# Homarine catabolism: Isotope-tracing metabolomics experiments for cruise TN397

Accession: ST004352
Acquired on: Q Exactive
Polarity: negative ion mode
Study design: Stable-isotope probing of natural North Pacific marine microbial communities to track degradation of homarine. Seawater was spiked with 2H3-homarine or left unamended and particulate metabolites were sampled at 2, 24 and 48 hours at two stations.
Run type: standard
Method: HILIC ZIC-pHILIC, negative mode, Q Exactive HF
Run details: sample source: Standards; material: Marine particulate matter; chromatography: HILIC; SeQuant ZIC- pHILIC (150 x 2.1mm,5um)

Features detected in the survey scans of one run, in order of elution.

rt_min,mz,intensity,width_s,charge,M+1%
6.14,127.0504,2.2e5,72,-,-
6.14,213.0893,1.7e5,27,-,-
6.14,100.9483,1.5e5,6,-,-
6.15,200.0939,2.0e5,8,-,-
6.17,138.0665,4.3e5,28,-,-
6.17,162.0780,2.7e5,30,-,-
6.17,135.0304,1.5e5,7,-,-
6.18,198.0783,3.6e5,17,-,-
6.18,133.0399,2.1e5,8,-,-
6.18,123.0667,1.9e5,37,-,-
6.18,118.0499,1.8e5,15,-,-
6.18,213.0732,1.5e5,8,-,-
6.20,166.0618,1.9e5,22,-,-
6.20,94.0287,1.8e5,8,-,-
6.20,205.1598,1.7e5,10,-,-
6.20,184.0069,1.6e5,22,-,-
6.22,84.0080,2.7e5,48,-,-
6.23,99.0078,2.9e5,54,-,-
6.23,110.0430,1.7e5,11,-,-
6.23,101.1177,1.6e5,27,-,-
6.23,126.9042,1.4e5,12,-,-
6.25,84.0193,2.1e5,8,-,-
6.26,161.0463,2.4e5,22,-,-
6.26,158.0465,1.9e5,18,-,-
6.26,174.0780,1.9e5,25,-,-
6.26,216.0890,1.6e5,40,-,-
6.28,116.0244,3.5e5,30,-,-
6.28,74.0236,2.7e5,21,-,-
6.28,160.0510,2.5e5,17,-,-
6.28,125.0347,2.4e5,22,-,-
6.28,102.0549,2.0e5,52,-,-
6.28,114.0187,1.8e5,12,-,-
6.29,161.0827,2.8e5,11,-,-
6.29,169.0516,1.4e5,8,-,-
6.29,142.0403,1.3e5,8,-,-
6.29,188.0574,9.9e4,11,-,-
6.31,203.0560,3.8e5,41,-,-
6.31,115.0391,1.8e5,20,-,-
6.32,71.0127,4.1e5,57,-,-
6.32,119.0340,3.1e5,46,-,-
6.34,167.0571,2.0e5,142,-,-
6.34,157.1227,1.7e5,18,-,-
6.34,61.0270,1.7e5,34,-,-
6.37,202.0733,1.8e5,12,-,-
6.37,94.0287,1.5e5,40,-,-
6.37,191.0934,1.3e5,9,-,-
6.39,110.0430,2.0e5,8,-,-
6.39,137.0349,1.7e5,10,-,-
6.40,172.0624,3.5e5,15,-,-
6.40,84.0193,3.0e5,6,-,-
6.40,225.0894,1.9e5,16,-,-
6.40,61.0361,1.6e5,14,-,-
6.42,101.2861,4.3e5,42,-,-
6.42,100.7617,4.3e5,33,-,-
6.42,61.1151,3.7e5,45,-,-
6.42,162.0667,2.8e5,30,-,-
6.42,205.1596,1.7e5,9,-,-
6.42,113.0347,1.7e5,8,-,-
6.42,188.0939,1.1e5,8,-,-
6.43,108.0385,1.4e5,12,-,-
6.46,98.0349,1.7e5,10,-,-
6.48,76.9869,3.7e5,11,-,-
6.49,198.0784,1.8e5,23,-,-
6.49,101.0984,1.4e5,10,-,-
6.54,137.9398,3.3e5,21,-,-
6.57,103.0300,2.8e5,13,-,-
6.57,117.0548,1.7e5,28,-,-
6.57,100.9481,1.3e5,8,-,-
6.57,168.0496,1.3e5,21,-,-
6.62,135.0304,1.5e5,24,-,-
6.62,72.9920,1.0e5,5,-,-
6.63,138.0188,8.5e4,14,-,-
6.65,256.2366,1.2e5,14,-,-
6.65,87.0189,7.6e4,7,-,-
6.66,166.0618,9.6e4,16,-,-
6.66,278.1250,8.8e4,8,-,-
6.68,112.0506,1.5e5,27,-,-
6.68,146.0353,1.3e5,27,-,-
6.68,213.0891,1.2e5,15,-,-
6.71,151.0618,1.0e5,24,-,-
6.72,135.0556,1.7e5,15,-,-
6.72,137.0349,1.5e5,15,-,-
6.72,119.0241,1.5e5,14,-,-
6.72,135.9702,1.4e5,25,-,-
6.72,152.0458,1.4e5,6,-,-
6.72,107.0371,1.3e5,16,-,-
6.72,187.0620,1.3e5,24,-,-
6.72,133.0592,1.2e5,6,-,-
6.72,120.0194,1.2e5,6,-,-
6.72,154.0866,1.2e5,18,-,-
6.72,185.0828,1.1e5,10,-,-
6.72,158.0466,9.9e4,28,-,-
6.74,190.0731,1.8e5,5,-,-
6.74,161.0463,1.8e5,16,-,-
6.74,94.0401,1.7e5,6,-,-
6.74,200.0938,1.7e5,9,-,-
6.74,165.0776,1.4e5,25,-,-
6.74,148.0622,1.3e5,15,-,-
6.74,191.0934,1.3e5,9,-,-
6.74,184.0625,1.2e5,11,-,-
6.74,160.0510,1.2e5,12,-,-
6.77,169.0977,2.7e5,80,-,-
6.78,174.0779,1.3e5,13,-,-
6.78,138.0301,1.1e5,20,-,-
6.80,101.0052,2.8e5,16,-,-
6.80,84.0191,1.7e5,10,-,-
6.80,100.7616,1.6e5,8,-,-
6.80,61.0360,1.2e5,18,-,-
6.80,204.0886,1.0e5,8,-,-
6.80,284.2683,1.0e5,9,-,-
6.81,139.0505,1.2e5,23,-,-
6.81,109.0509,9.8e4,5,-,-
6.81,126.9042,8.8e4,26,-,-
6.83,110.0430,1.4e5,17,-,-
6.83,239.1403,7.5e4,8,-,-
6.84,61.0015,3.3e5,5,-,-
6.84,61.0271,1.4e5,16,-,-
6.87,101.0428,2.5e5,14,-,-
6.87,91.0390,7.2e4,15,-,-
6.90,100.7616,1.2e5,12,-,-
6.92,154.9467,1.2e5,33,-,-
6.92,147.0486,6.8e4,5,-,-
6.92,114.9353,6.4e4,15,-,-
6.95,121.0398,2.0e5,6,-,-
6.95,122.0715,1.3e5,15,-,-
6.95,123.0191,1.0e5,13,-,-
6.95,158.0717,8.9e4,27,-,-
6.95,164.0823,8.6e4,13,-,-
6.95,142.0402,7.8e4,5,-,-
6.95,157.0117,6.5e4,9,-,-
6.96,133.0592,1.2e5,28,-,-
6.96,174.0668,8.7e4,24,-,-
6.96,112.0394,7.2e4,16,-,-
6.98,101.0047,2.0e5,8,-,-
6.98,134.0464,1.7e5,33,-,-
6.98,207.0886,1.2e5,5,-,-
6.98,235.1215,8.0e4,20,-,-
6.98,227.0852,5.2e4,18,-,-
6.99,108.0386,1.7e5,7,-,-
6.99,133.0399,1.3e5,9,-,-
6.99,160.0623,1.3e5,9,-,-
6.99,179.0570,1.2e5,9,-,-
6.99,200.0939,1.1e5,12,-,-
6.99,185.0829,9.9e4,24,-,-
6.99,95.0604,9.1e4,22,-,-
6.99,164.0572,7.9e4,12,-,-
6.99,155.0356,7.3e4,5,-,-
6.99,203.0936,7.2e4,23,-,-
7.01,174.0780,9.4e4,23,-,-
7.01,191.0934,8.0e4,7,-,-
7.01,201.0780,6.8e4,19,-,-
7.01,150.0302,6.4e4,20,-,-
7.02,239.1402,4.8e4,7,-,-
7.04,284.2682,9.0e4,27,-,-
7.05,76.0029,7.8e4,5,-,-
7.05,471.9444,7.2e4,5,-,-
7.07,61.0270,1.1e5,16,-,-
7.07,293.1761,4.8e4,7,-,-
7.08,96.9838,8.0e4,35,-,-
7.10,172.9575,3.2e5,40,-,-
7.10,176.0825,8.0e4,17,-,-
7.10,142.0403,6.8e4,5,-,-
7.10,239.1060,4.3e4,7,-,-
7.12,305.1250,9.9e4,22,-,-
7.15,61.0019,2.7e5,5,-,-
7.15,104.0244,1.6e5,12,-,-
7.15,146.0544,1.0e5,6,-,-
7.15,72.0080,9.6e4,35,-,-
7.15,137.0461,9.5e4,19,-,-
7.15,201.0891,5.7e4,11,-,-
7.15,137.0542,5.6e4,5,-,-
7.15,159.0305,4.4e4,8,-,-
7.15,187.0733,4.2e4,6,-,-
7.15,83.0433,4.1e4,11,-,-
7.18,107.0371,1.2e5,18,-,-
7.18,109.0509,9.2e4,11,-,-
7.18,216.0891,8.8e4,21,-,-
7.18,156.0560,7.9e4,9,-,-
7.18,79.0290,7.4e4,17,-,-
7.18,183.0672,6.6e4,17,-,-
7.18,137.0712,6.1e4,13,-,-
7.18,151.0505,5.7e4,7,-,-
7.19,61.9982,1.8e5,24,-,-
7.19,289.0934,8.6e4,16,-,-
7.19,345.9732,8.5e4,6,-,-
7.19,210.0594,8.5e4,49,-,-
7.19,93.0197,7.7e4,11,-,-
7.19,138.0188,7.5e4,32,-,-
7.19,110.0238,5.9e4,22,-,-
7.19,147.0305,5.2e4,4,-,-
7.21,84.0192,1.8e5,24,-,-
7.21,98.0349,1.2e5,17,-,-
7.21,140.0458,1.0e5,29,-,-
7.21,152.0458,9.5e4,30,-,-
7.21,194.9056,7.9e4,18,-,-
7.23,190.0620,2.2e5,7,-,-
7.23,188.0574,6.7e4,9,-,-
7.24,170.9963,1.2e5,27,-,-
7.24,129.0913,9.7e4,115,-,-
7.24,141.0008,9.2e4,30,-,-
